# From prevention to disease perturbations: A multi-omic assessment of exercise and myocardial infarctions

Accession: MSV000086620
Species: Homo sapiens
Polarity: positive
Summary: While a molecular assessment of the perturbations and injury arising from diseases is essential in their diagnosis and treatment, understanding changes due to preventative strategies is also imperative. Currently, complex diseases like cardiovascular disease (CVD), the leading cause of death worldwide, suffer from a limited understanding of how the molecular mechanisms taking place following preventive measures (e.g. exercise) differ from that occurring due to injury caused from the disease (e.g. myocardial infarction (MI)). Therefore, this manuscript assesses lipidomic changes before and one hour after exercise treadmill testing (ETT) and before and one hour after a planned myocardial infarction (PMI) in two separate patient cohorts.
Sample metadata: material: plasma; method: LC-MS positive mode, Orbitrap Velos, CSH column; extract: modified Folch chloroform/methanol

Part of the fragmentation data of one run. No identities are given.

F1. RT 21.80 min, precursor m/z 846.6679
788.6112, 100%; 787.6035, 10%;
786.5682, 14%; 184.0402, 14%

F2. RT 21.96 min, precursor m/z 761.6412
743.6948, 4%; 742.6908, 17%;
185.9956, 2%; 184.9895, 17%;
184.0962, 100%

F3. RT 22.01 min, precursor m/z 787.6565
769.7093, 24%; 186.0636, 10%;
185.0662, 26%; 184.0687, 100%

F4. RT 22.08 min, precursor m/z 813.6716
804.8571, 2%; 795.7191, 29%;
602.6799, 2%; 186.0372, 7%;
185.0591, 24%; 184.0762, 100%

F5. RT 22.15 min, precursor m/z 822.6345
763.5480, 25%; 762.5889, 50%;
761.7038, 5%; 681.5368, 6%;
639.5511, 3%; 638.6134, 2%;
184.0013, 100%

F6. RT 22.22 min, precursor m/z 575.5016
557.5135, 5%; 519.5172, 7%;
501.4753, 18%; 483.5489, 6%;
339.2917, 12%; 335.2729, 8%;
319.2660, 100%; 313.2720, 98%;
301.3288, 9%; 265.2585, 5%;
263.2322, 70%; 249.2077, 5%;
245.2221, 32%; 239.2151, 29%;
237.2361, 6%; 221.1660, 5%;
189.1303, 7%; 177.1416, 7%;
163.1272, 11%; 161.1434, 7%;
151.1374, 5%; 149.1295, 12%;
147.1019, 7%; 137.1463, 7%;
135.0661, 9%; 133.1572, 5%;
123.1432, 6%; 121.0872, 5%

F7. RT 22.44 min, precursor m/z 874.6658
815.6096, 12%; 814.6076, 24%;
813.6342, 2%; 564.5042, 4%;
184.0602, 100%

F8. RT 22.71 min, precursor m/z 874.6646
815.5563, 40%; 814.6395, 100%;
813.8332, 10%; 690.6194, 3%;
588.5386, 2%; 526.3105, 7%;
184.0520, 25%

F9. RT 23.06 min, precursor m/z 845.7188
836.3926, 22%; 827.7318, 100%;
816.7189, 13%; 814.7353, 10%;
813.7874, 7%; 810.8157, 10%;
809.8878, 17%; 786.6806, 17%;
785.9525, 7%; 753.7137, 12%;
690.0433, 7%; 683.7698, 6%;
676.5280, 6%; 675.5013, 7%;
662.5486, 61%; 636.3272, 5%;
635.4100, 22%; 630.5853, 6%;
607.4872, 59%; 606.5631, 19%;
593.3915, 6%; 571.3923, 6%;
530.5432, 6%; 521.9804, 7%;
461.4002, 12%; 460.4208, 26%;
185.0985, 7%; 184.0510, 56%

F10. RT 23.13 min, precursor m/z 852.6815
793.5891, 15%; 792.5851, 14%;
669.6007, 3%; 668.5408, 2%;
564.4418, 2%; 184.0653, 100%

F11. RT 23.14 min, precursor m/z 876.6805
817.6386, 11%; 816.6509, 34%;
815.7978, 3%; 693.6840, 9%;
692.6095, 11%; 528.3824, 4%;
184.0530, 100%

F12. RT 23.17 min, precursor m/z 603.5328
603.5292, 55%; 585.5225, 4%;
547.4600, 7%; 529.4593, 28%;
511.4462, 6%; 339.2670, 42%;
337.2813, 2%; 323.3662, 3%;
321.2694, 18%; 303.2420, 2%;
265.2018, 100%; 247.2123, 26%;
177.0912, 3%; 165.1736, 4%;
163.1037, 5%; 151.1475, 4%;
149.0949, 8%; 137.1172, 2%;
135.0966, 10%

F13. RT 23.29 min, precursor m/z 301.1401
283.2758, 61%; 282.0421, 25%;
255.2279, 21%; 245.1407, 43%;
242.2304, 5%; 241.1845, 98%;
240.2315, 100%; 216.0643, 9%;
215.0296, 5%; 213.1895, 12%;
203.1819, 16%; 199.2447, 15%;
197.1904, 6%; 195.0468, 12%;
173.1750, 9%; 171.1020, 23%;
161.0905, 5%; 159.1498, 8%;
155.0251, 7%; 137.1781, 6%;
101.0880, 6%

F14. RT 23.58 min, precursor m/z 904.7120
887.7198, 4%; 886.6020, 9%;
885.5371, 10%; 845.5520, 8%;
844.5488, 15%; 843.7015, 3%;
823.6716, 3%; 781.6060, 2%;
721.5779, 4%; 590.4609, 7%;
553.3448, 3%; 185.0334, 6%;
183.9949, 100%

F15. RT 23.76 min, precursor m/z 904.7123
887.6483, 3%; 886.7333, 2%;
845.5692, 20%; 844.5847, 86%;
843.6085, 16%; 721.6083, 4%;
618.4866, 6%; 592.5060, 5%;
184.0061, 100%

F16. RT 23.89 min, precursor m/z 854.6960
795.6567, 8%; 794.6034, 11%;
592.5308, 3%; 185.0563, 3%;
184.0339, 100%

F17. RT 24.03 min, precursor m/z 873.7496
860.2933, 4%; 856.2368, 9%;
855.5062, 94%; 844.7431, 5%;
843.9156, 15%; 839.8741, 11%;
838.7964, 45%; 837.7759, 63%;
827.6204, 6%; 815.6681, 13%;
814.6647, 46%; 813.4592, 8%;
796.0480, 5%; 782.4354, 8%;
778.5349, 5%; 722.0896, 6%;
705.4956, 8%; 690.5450, 77%;
689.7640, 9%; 688.3442, 7%;
635.3253, 100%; 599.3192, 12%;
590.5385, 6%; 589.8530, 5%;
556.8005, 6%; 483.3835, 8%;
309.3729, 10%; 183.9970, 16%

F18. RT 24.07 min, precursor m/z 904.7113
887.7811, 4%; 886.7838, 4%;
845.7087, 36%; 844.6924, 100%;
843.7614, 9%; 721.6777, 4%;
720.7438, 3%; 592.4766, 5%;
184.0422, 46%

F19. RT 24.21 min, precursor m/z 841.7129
841.7158, 8%; 823.7393, 33%;
812.3604, 7%; 794.6695, 3%;
782.6996, 11%; 781.7017, 37%;
780.8324, 7%; 764.5933, 2%;
717.7012, 5%; 184.0157, 100%

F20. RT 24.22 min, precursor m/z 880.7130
880.7061, 90%; 862.7675, 6%;
861.8633, 4%; 822.6698, 3%;
821.6954, 15%; 820.7336, 15%;
820.0880, 3%; 697.6815, 5%;
696.6295, 4%; 599.5564, 3%;
598.5995, 3%; 597.5883, 3%;
592.5930, 3%; 579.6261, 2%;
185.0386, 4%; 184.0490, 100%

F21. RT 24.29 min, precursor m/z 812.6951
766.8931, 2%; 629.6508, 3%;
442.3997, 3%; 282.2794, 4%;
279.2870, 3%; 278.2815, 4%;
264.2684, 23%; 252.2682, 4%;
216.8071, 2%; 185.0767, 10%;
184.0732, 100%; 124.9993, 5%

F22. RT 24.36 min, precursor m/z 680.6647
663.5298, 18%; 662.5366, 100%;
645.4476, 2%; 644.6682, 5%;
624.3865, 11%; 622.6057, 41%;
620.7223, 2%; 604.5910, 28%;
593.6624, 3%; 422.4087, 8%;
383.3502, 3%; 381.2374, 8%;
379.2074, 2%; 368.6902, 3%;
330.3648, 2%; 294.3345, 3%

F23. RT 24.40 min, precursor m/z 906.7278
889.6418, 3%; 888.7412, 5%;
871.6362, 3%; 870.5605, 4%;
848.7646, 2%; 847.6375, 12%;
846.7685, 18%; 845.8475, 5%;
821.7043, 2%; 723.7488, 5%;
633.5441, 3%; 592.5934, 9%;
574.5236, 2%; 429.0582, 3%;
185.0626, 7%; 184.0449, 100%

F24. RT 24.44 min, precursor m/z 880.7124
862.6806, 4%; 861.7449, 5%;
821.6166, 42%; 820.6461, 100%;
819.7153, 9%; 697.6409, 4%;
696.7540, 3%; 600.5558, 3%;
599.4879, 5%; 598.4766, 6%;
597.4833, 12%; 184.0338, 52%

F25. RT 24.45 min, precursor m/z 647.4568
647.4589, 100%; 592.4005, 2%;
591.3966, 4%; 479.2712, 1%;
442.2953, 5%; 441.2924, 16%;
403.2403, 2%; 385.2298, 2%;
348.1808, 1%; 347.1775, 6%;
291.1146, 1%; 189.1640, 1%;
147.1171, 1%

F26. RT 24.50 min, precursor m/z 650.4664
594.5138, 5%; 593.5447, 59%;
592.7941, 18%; 592.0146, 2%;
537.4849, 3%; 536.5612, 2%;
444.3198, 7%; 443.3541, 100%;
441.7623, 35%; 387.8072, 10%;
386.4567, 15%; 349.7667, 6%

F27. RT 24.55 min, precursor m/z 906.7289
889.7705, 3%; 888.6987, 4%;
871.8466, 6%; 853.9772, 2%;
848.7159, 5%; 847.7415, 45%;
846.7025, 65%; 845.8171, 12%;
723.7252, 10%; 722.7042, 2%;
633.5692, 5%; 620.5575, 12%;
615.5639, 2%; 607.5602, 3%;
577.4648, 3%; 184.0523, 100%

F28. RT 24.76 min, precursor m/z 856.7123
838.8547, 2%; 796.6037, 2%;
599.6101, 3%; 594.4938, 4%;
184.0042, 100%

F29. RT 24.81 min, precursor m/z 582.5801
582.5756, 100%; 339.3349, 1%;
316.3631, 1%; 311.3319, 35%;
298.3323, 41%; 270.3050, 1%

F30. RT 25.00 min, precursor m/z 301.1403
301.1369, 100%; 284.2406, 2%;
283.2758, 22%; 282.1743, 1%;
265.2736, 6%; 259.1345, 1%;
255.1770, 4%; 245.0823, 19%;
243.1279, 2%; 241.1478, 4%;
240.2003, 1%; 235.2890, 1%;
227.1977, 2%; 223.0023, 1%;
219.0841, 1%; 217.1100, 1%;
197.1122, 1%; 187.1499, 4%;
185.0243, 2%; 183.0965, 1%;
175.1995, 1%; 173.0791, 3%;
171.0265, 2%; 161.1623, 1%;
139.1591, 1%; 131.1449, 2%;
121.0784, 1%; 113.0343, 1%

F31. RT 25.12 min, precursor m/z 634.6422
616.4822, 61%; 615.7288, 100%;
604.6513, 7%; 603.6380, 21%;
369.4481, 7%; 368.4529, 7%;
266.2508, 17%; 252.7383, 2%

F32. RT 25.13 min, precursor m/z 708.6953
691.5394, 11%; 690.6608, 13%;
673.4139, 7%; 663.5609, 2%;
653.3741, 2%; 652.4179, 3%;
651.4035, 5%; 650.5983, 100%;
632.6400, 89%; 582.5663, 2%;
581.4026, 4%; 411.4730, 5%

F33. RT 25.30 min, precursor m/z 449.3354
431.3135, 31%; 414.2574, 5%;
413.0954, 8%; 411.2960, 5%;
407.4417, 62%; 393.1618, 17%;
391.3323, 19%; 389.3759, 14%;
367.2808, 6%; 349.1461, 5%;
321.3801, 15%; 319.3318, 6%;
309.2420, 56%; 308.1584, 22%;
307.3426, 7%; 295.3424, 9%;
293.0185, 16%; 291.8103, 5%;
291.1367, 100%; 290.1790, 89%;
289.1321, 40%; 211.2354, 4%;
150.0374, 7%; 148.9663, 8%;
142.1272, 83%; 141.1350, 99%;
99.1284, 32%; 85.1175, 35%

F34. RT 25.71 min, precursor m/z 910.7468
893.7576, 98%; 875.7978, 12%;
613.5273, 7%; 611.5636, 3%;
601.5468, 48%; 599.5530, 100%;
597.5930, 5%

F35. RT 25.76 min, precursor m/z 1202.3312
1186.3677, 11%; 1185.6884, 10%;
1184.8444, 22%; 1170.2230, 5%;
947.8455, 6%; 504.1358, 28%;
503.0192, 41%; 430.0664, 52%;
429.0744, 100%; 415.9715, 5%;
415.0065, 4%; 369.0840, 6%;
356.1274, 32%; 354.9933, 75%;
342.0436, 18%; 340.9548, 30%;
327.8835, 5%; 326.9707, 7%;
325.9990, 6%; 325.0612, 10%;
300.0806, 4%; 299.0856, 5%;
282.0634, 16%; 280.9705, 50%;
267.9805, 4%; 267.0466, 8%;
264.9566, 8%; 248.9638, 6%

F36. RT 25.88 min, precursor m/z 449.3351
432.2822, 11%; 431.3105, 54%;
417.2766, 5%; 413.1159, 12%;
393.1701, 14%; 391.9858, 5%;
391.1400, 12%; 389.1701, 12%;
375.2441, 7%; 337.3192, 5%;
319.1507, 10%; 309.2720, 26%;
308.1993, 50%; 307.2914, 14%;
292.9873, 6%; 291.9207, 5%;
291.1428, 100%; 290.1243, 95%;
289.1006, 32%; 150.0824, 5%;
149.0493, 9%; 143.1325, 18%;
142.0884, 76%; 141.0816, 88%;
125.1202, 5%; 100.0775, 19%;
99.1378, 34%; 85.1012, 46%

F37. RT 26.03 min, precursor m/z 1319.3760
1302.9319, 9%; 1302.1946, 77%;
1301.2565, 100%; 1300.0089, 16%;
1283.1849, 44%; 1279.0594, 22%;
1277.6763, 15%; 1277.0023, 20%;
1272.7604, 15%; 1269.7980, 14%;
1268.1914, 20%; 1260.4503, 44%;
1236.0084, 67%; 1231.2191, 13%;
1227.1582, 10%; 1202.8992, 27%;
1170.2585, 30%; 1133.8894, 28%;
1131.0880, 23%; 1118.0321, 19%;
1048.6743, 13%; 1037.7534, 19%;
1006.5807, 55%; 980.1655, 16%;
976.6231, 19%; 698.5455, 16%;
633.7625, 22%; 290.2785, 11%

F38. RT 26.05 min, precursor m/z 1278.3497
1260.9110, 25%; 1259.9674, 13%;
1244.6204, 7%; 1243.2002, 10%;
1237.9740, 7%; 1224.9946, 8%;
578.0500, 5%; 577.0031, 7%;
505.1479, 21%; 504.0667, 26%;
503.0427, 52%; 431.0837, 35%;
430.0586, 51%; 429.0398, 100%;
414.9894, 7%; 357.0603, 24%;
356.0033, 39%; 355.0110, 73%;
343.0305, 9%; 341.9792, 16%;
340.9666, 33%; 327.0426, 13%;
325.0847, 11%; 299.1168, 6%;
283.0964, 14%; 281.9887, 12%;
281.0100, 47%; 266.9967, 12%

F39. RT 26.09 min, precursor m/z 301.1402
283.2393, 18%; 258.0872, 10%;
255.2903, 24%; 245.1478, 100%;
244.0802, 7%; 241.9057, 6%;
241.2531, 10%; 240.2131, 10%;
227.2452, 5%; 205.2623, 19%;
203.0229, 8%; 171.1362, 14%;
93.1142, 10%

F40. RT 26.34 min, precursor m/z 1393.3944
1379.0634, 5%; 1375.9382, 37%;
1375.0779, 100%; 1373.6207, 28%;
1370.9468, 7%; 1364.9504, 11%;
1363.2340, 6%; 1361.9255, 12%;
1359.9282, 9%; 1357.6896, 24%;
1355.9288, 8%; 1351.0525, 6%;
1350.4271, 10%; 1336.0928, 9%;
1335.0383, 6%; 1334.2638, 19%;
1333.1053, 9%; 1328.2849, 16%;
1325.8688, 7%; 1297.9364, 6%;
1291.3624, 6%; 1285.9310, 7%;
1225.3556, 5%; 1220.3578, 16%;
1114.8473, 9%; 1073.4197, 15%;
666.9856, 16%; 660.7649, 7%

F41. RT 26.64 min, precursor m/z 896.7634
880.5729, 73%; 879.8770, 100%;
862.7524, 4%; 861.7610, 6%;
602.4457, 2%; 601.3692, 7%;
600.4271, 37%; 599.5953, 94%;
597.9955, 6%

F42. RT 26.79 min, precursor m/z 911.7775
630.0698, 83%; 380.6923, 100%;
370.7770, 83%; 310.2755, 91%;
242.8256, 89%; 152.0434, 89%;
144.9417, 89%

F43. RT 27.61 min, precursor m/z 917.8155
900.6772, 18%; 899.9182, 24%;
899.2263, 19%; 878.0251, 7%;
861.3839, 9%; 857.5525, 9%;
662.6396, 6%; 661.4895, 17%;
648.6826, 7%; 647.5610, 47%;
640.9247, 7%; 637.5887, 14%;
636.5506, 19%; 635.4235, 100%;
621.5045, 23%; 613.5673, 54%;
612.6249, 10%; 611.6174, 12%;
606.5340, 11%; 601.4471, 9%;
591.6628, 6%; 589.5135, 7%;
577.4661, 7%; 575.4081, 15%;
563.5873, 8%; 551.1729, 7%;
393.3662, 7%; 339.3734, 8%

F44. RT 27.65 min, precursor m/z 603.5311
603.5269, 62%; 584.4918, 8%;
547.5240, 11%; 546.5081, 30%;
529.4941, 20%; 528.5016, 29%;
510.4749, 10%; 341.3037, 9%;
340.3161, 16%; 339.3332, 32%;
338.3245, 7%; 337.2957, 6%;
321.2761, 22%; 320.2941, 29%;
319.2768, 33%; 267.2900, 6%;
266.2355, 21%; 265.2537, 100%;
264.3315, 19%; 263.3004, 29%;
247.2742, 26%; 246.2580, 8%;
245.2622, 13%; 175.1952, 7%;
163.2063, 11%; 151.1881, 6%;
149.1780, 14%; 135.1750, 14%

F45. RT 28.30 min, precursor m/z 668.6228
668.6163, 12%; 659.6744, 3%;
651.7370, 7%; 650.7377, 6%;
371.4258, 69%; 370.3283, 100%;
369.3840, 41%

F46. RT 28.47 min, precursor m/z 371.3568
314.3846, 24%; 288.2822, 51%;
274.2859, 49%; 260.2445, 67%;
259.2419, 31%; 258.2379, 65%;
257.2388, 23%; 248.2495, 26%;
244.2112, 100%; 243.1975, 50%;
234.2431, 38%; 233.2040, 23%;
230.2010, 32%; 220.2439, 23%;
216.1955, 42%; 215.1558, 27%;
204.1895, 34%; 203.2187, 29%;
190.2099, 30%; 189.2068, 29%;
176.1708, 28%; 175.1795, 25%;
162.1528, 37%; 161.1354, 39%;
149.1494, 32%; 147.1395, 31%;
136.1021, 23%; 135.1386, 34%

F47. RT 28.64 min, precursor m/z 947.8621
930.8659, 55%; 929.8705, 79%;
929.2002, 45%; 887.8273, 20%;
677.7421, 19%; 669.5948, 29%;
667.6550, 42%; 666.4740, 26%;
665.5935, 100%; 664.6372, 21%;
663.5035, 39%; 662.5646, 20%;
650.5631, 38%; 649.6476, 43%;
648.6500, 69%; 647.6046, 85%;
646.7441, 48%; 645.8526, 21%;
642.6873, 23%; 623.5786, 38%;
607.6136, 29%; 605.5551, 88%;
604.6928, 44%; 603.6870, 57%;
602.7615, 33%; 579.6676, 23%;
577.5976, 21%; 575.6764, 20%

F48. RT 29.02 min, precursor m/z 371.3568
314.3028, 27%; 288.2462, 66%;
287.2926, 21%; 286.2561, 21%;
274.2440, 57%; 273.2441, 21%;
260.2428, 71%; 259.2719, 33%;
258.2421, 66%; 257.2985, 30%;
248.2869, 24%; 246.2332, 19%;
244.2475, 100%; 243.2399, 55%;
234.2620, 44%; 233.2458, 22%;
230.2370, 38%; 229.2227, 21%;
220.2490, 26%; 218.2239, 21%;
216.2381, 45%; 215.2395, 29%;
206.2649, 20%; 204.2528, 40%;
203.2437, 30%; 190.2410, 30%;
189.2308, 29%; 176.2175, 26%

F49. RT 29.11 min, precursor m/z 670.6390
653.6719, 48%; 652.4557, 53%;
640.6139, 9%; 634.7605, 13%;
629.1339, 7%; 625.3647, 11%;
624.4682, 26%; 612.5721, 18%;
610.6340, 20%; 555.4951, 17%;
552.6415, 7%; 540.2492, 10%;
523.6546, 8%; 457.4017, 6%;
425.2363, 7%; 397.2638, 14%;
371.4480, 37%; 370.3584, 68%;
369.3566, 25%; 359.1981, 7%;
319.6952, 6%; 303.2638, 100%;
302.3106, 17%; 301.3579, 19%;
299.3630, 8%; 283.2732, 15%;
263.1903, 7%; 243.3026, 13%

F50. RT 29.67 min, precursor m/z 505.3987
505.4045, 70%; 497.6525, 18%;
496.8855, 76%; 489.1303, 10%;
488.3242, 37%; 487.4394, 100%;
486.3333, 9%; 477.3806, 10%;
469.5010, 10%; 463.4116, 11%;
461.1028, 9%; 448.0015, 8%;
447.2284, 67%; 445.4262, 37%;
444.4724, 14%; 443.5126, 10%;
423.2097, 11%; 421.2137, 13%;
417.2570, 8%; 387.0196, 16%;
361.8514, 8%; 349.3264, 15%;
326.3020, 7%; 313.3029, 10%;
253.0513, 14%; 221.2211, 7%;
193.0408, 7%; 174.2129, 8%

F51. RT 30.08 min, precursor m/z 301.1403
284.0012, 11%; 283.2069, 22%;
269.0152, 6%; 258.9987, 5%;
245.1265, 100%; 243.0685, 6%;
241.1874, 6%; 217.0858, 11%;
213.1659, 5%; 205.1353, 17%;
189.0670, 36%; 187.1325, 5%;
185.0722, 7%; 159.0092, 6%
